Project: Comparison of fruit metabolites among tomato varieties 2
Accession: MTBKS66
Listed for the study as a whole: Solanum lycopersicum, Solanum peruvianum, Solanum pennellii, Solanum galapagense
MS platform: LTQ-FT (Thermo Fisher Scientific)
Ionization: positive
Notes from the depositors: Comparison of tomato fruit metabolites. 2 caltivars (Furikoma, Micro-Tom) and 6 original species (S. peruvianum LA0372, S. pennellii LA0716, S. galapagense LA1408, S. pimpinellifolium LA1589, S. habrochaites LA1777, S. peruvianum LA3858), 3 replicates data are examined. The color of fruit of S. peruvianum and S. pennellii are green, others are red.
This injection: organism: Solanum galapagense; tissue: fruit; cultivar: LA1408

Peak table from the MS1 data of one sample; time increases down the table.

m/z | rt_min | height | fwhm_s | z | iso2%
1133.509 | 23.16 | 5.0e4 | 5 | - | -
249.206 | 23.16 | 3.0e4 | 36 | - | -
266.233 | 23.16 | 2.7e4 | 7 | - | -
1138.505 | 23.16 | 2.5e4 | 10 | - | -
1094.455 | 23.19 | 1.5e4 | 12 | - | -
1092.701 | 23.22 | 5.3e4 | 14 | 3 | -
379.042 | 23.22 | 3.0e4 | 16 | - | -
1457.966 | 23.25 | 9.0e4 | 9 | - | -
1138.531 | 23.25 | 8.0e4 | 7 | - | -
1138.280 | 23.25 | 7.9e4 | 7 | - | -
1093.673 | 23.25 | 6.8e4 | 7 | - | -
1456.575 | 23.25 | 5.2e4 | 9 | 3 | -
539.615 | 23.25 | 4.0e4 | 17 | - | -
269.812 | 23.25 | 3.6e4 | 14 | - | -
1138.028 | 23.25 | 3.2e4 | 9 | - | -
1093.818 | 23.25 | 2.9e4 | 10 | - | -
609.301 | 23.25 | 1.7e4 | 18 | - | -
1458.301 | 23.28 | 4.3e4 | 9 | - | -
359.750 | 23.28 | 3.4e4 | 10 | - | -
359.748 | 23.28 | 3.3e4 | 14 | - | -
1093.112 | 23.28 | 3.1e4 | 9 | - | -
1093.086 | 23.28 | 2.9e4 | 9 | - | -
359.742 | 23.28 | 2.8e4 | 10 | - | -
1093.062 | 23.28 | 2.2e4 | 16 | 2 | -
1093.614 | 23.28 | 1.8e4 | 9 | - | -
540.940 | 23.28 | 1.8e4 | 18 | - | -
610.291 | 23.33 | 9.8e4 | 12 | - | -
1136.782 | 23.33 | 8.2e4 | 9 | - | -
1135.281 | 23.33 | 7.7e4 | 7 | - | -
266.233 | 23.36 | 2.7e4 | 12 | - | -
969.403 | 23.36 | 2.3e4 | 11 | - | -
435.124 | 23.39 | 5.3e4 | 11 | 1 | -
1107.463 | 23.39 | 4.5e4 | 7 | 2 | -
381.036 | 23.39 | 1.6e4 | 9 | - | -
810.399 | 23.39 | 1.4e4 | 18 | - | -
380.027 | 23.39 | 1.2e4 | 12 | - | -
1192.053 | 23.44 | 3.3e4 | 7 | - | -
207.159 | 23.44 | 1.1e4 | 6 | - | -
1192.307 | 23.47 | 7.0e4 | 7 | 2 | -
823.347 | 23.47 | 3.7e4 | 7 | - | -
679.802 | 23.47 | 3.2e4 | 6 | - | -
224.186 | 23.47 | 1.6e4 | 42 | - | -
142.098 | 23.54 | 9.0e4 | 14 | - | -
1164.612 | 23.54 | 1.6e4 | 7 | - | -
931.237 | 23.57 | 1.0e5 | 8 | 1 | -
931.837 | 23.57 | 9.2e4 | 8 | - | -
1163.749 | 23.57 | 9.1e4 | 10 | 2 | -
1164.502 | 23.57 | 8.1e4 | 7 | - | -
932.037 | 23.57 | 7.6e4 | 7 | - | -
269.809 | 23.57 | 1.7e4 | 14 | - | -
359.749 | 23.57 | 1.7e4 | 9 | - | -
249.206 | 23.60 | 3.1e4 | 18 | - | -
693.278 | 23.66 | 4.4e4 | 8 | - | -
378.040 | 23.66 | 2.9e4 | 19 | - | -
757.198 | 23.69 | 7.4e4 | 10 | - | -
142.097 | 23.69 | 7.0e4 | 17 | - | -
379.039 | 23.69 | 5.4e4 | 17 | - | -
266.233 | 23.69 | 3.3e4 | 22 | - | -
489.139 | 23.76 | 3.8e4 | 8 | - | -
551.131 | 23.79 | 5.7e4 | 8 | 1 | -
447.092 | 23.79 | 2.1e4 | 8 | - | -
377.042 | 23.82 | 6.2e4 | 69 | - | -
325.113 | 23.82 | 8.0e3 | 15 | - | -
235.175 | 23.85 | 7.3e3 | 32 | - | -
295.082 | 23.88 | 9.6e4 | 9 | - | -
810.398 | 23.88 | 3.1e4 | 58 | - | -
297.079 | 23.88 | 2.7e4 | 8 | - | -
198.185 | 23.88 | 1.7e4 | 37 | - | -
521.129 | 23.88 | 1.5e4 | 7 | - | -
540.946 | 23.91 | 4.8e4 | 55 | - | -
677.268 | 23.91 | 3.1e4 | 8 | - | -
609.298 | 23.94 | 1.2e4 | 69 | - | -
805.329 | 24.01 | 1.5e4 | 15 | - | -
382.029 | 24.01 | 1.4e4 | 72 | - | -
142.097 | 24.04 | 7.5e4 | 53 | 1 | -
356.149 | 24.04 | 4.6e4 | 8 | - | -
473.144 | 24.04 | 4.0e4 | 10 | - | -
381.036 | 24.04 | 2.3e4 | 45 | - | -
379.038 | 24.08 | 6.5e4 | 22 | - | -
1101.661 | 24.08 | 7.0e3 | 27 | - | -
236.184 | 24.11 | 5.1e4 | 14 | - | -
249.206 | 24.11 | 3.1e4 | 34 | - | -
811.437 | 24.11 | 8.3e3 | 32 | - | -
1119.725 | 24.15 | 2.0e4 | 84 | - | -
469.354 | 24.18 | 2.1e4 | 41 | - | -
215.848 | 24.22 | 8.2e3 | 17 | - | -
379.038 | 24.25 | 5.8e4 | 12 | - | -
239.212 | 24.25 | 1.8e4 | 35 | - | -
198.185 | 24.25 | 1.6e4 | 65 | - | -
224.186 | 24.25 | 1.4e4 | 21 | - | -
818.913 | 24.25 | 1.4e4 | 15 | - | -
143.118 | 24.25 | 1.2e4 | 15 | - | -
810.935 | 24.25 | 9.0e3 | 46 | - | -
377.041 | 24.29 | 6.4e4 | 21 | - | -
359.750 | 24.29 | 1.2e4 | 33 | - | -
266.233 | 24.35 | 3.5e4 | 27 | - | -
1120.724 | 24.35 | 7.7e3 | 33 | - | -
325.113 | 24.35 | 7.6e3 | 18 | - | -
236.184 | 24.39 | 5.2e4 | 27 | - | -
741.311 | 24.39 | 1.1e4 | 8 | - | -
